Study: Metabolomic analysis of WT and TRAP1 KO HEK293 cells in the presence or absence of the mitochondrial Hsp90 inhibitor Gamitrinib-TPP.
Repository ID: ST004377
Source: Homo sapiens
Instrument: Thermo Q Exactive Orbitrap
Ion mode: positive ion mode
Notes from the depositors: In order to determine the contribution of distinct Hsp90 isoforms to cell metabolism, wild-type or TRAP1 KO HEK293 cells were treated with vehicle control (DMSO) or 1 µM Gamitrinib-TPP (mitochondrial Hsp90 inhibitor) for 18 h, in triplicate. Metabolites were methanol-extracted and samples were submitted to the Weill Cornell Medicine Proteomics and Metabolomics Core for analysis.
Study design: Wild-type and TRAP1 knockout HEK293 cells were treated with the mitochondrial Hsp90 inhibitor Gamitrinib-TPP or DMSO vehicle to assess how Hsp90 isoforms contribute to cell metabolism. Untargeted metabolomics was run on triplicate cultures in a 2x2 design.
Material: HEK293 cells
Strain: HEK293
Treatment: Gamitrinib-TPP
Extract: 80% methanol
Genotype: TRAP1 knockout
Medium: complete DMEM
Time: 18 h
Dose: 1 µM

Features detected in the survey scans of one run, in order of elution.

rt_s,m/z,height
986,430.994,1.4e4
986,114.095,1.4e4
987,84.081,2.1e5
987,102.091,8.9e4
988,289.053,1.0e5
988,267.071,4.3e4
988,345.049,3.4e4
988,273.080,3.2e4
988,207.051,2.4e4
989,147.108,6.5e4
989,231.069,3.5e4
989,425.015,3.2e4
989,481.016,2.4e4
989,431.012,2.3e4
991,146.165,1.6e5
991,363.046,2.7e4
992,192.080,2.3e4
992,147.123,1.9e4
993,389.013,1.7e4
993,129.139,1.5e4
993,275.258,1.4e4
995,333.017,1.6e4
996,158.165,9.4e4
997,186.112,1.8e4
1003,202.144,1.5e4
1005,175.110,1.4e5
1007,168.123,3.5e4
1007,360.858,1.5e4
1008,180.904,5.9e4
1008,97.076,3.6e4
1008,236.899,3.5e4
1008,118.123,1.7e4
1008,114.095,1.6e4
1008,108.057,1.5e4
1009,103.087,1.7e5
1009,253.096,1.9e4
1009,175.087,1.4e4
1011,175.109,6.0e4
1011,198.209,2.2e4
1011,124.938,2.1e4
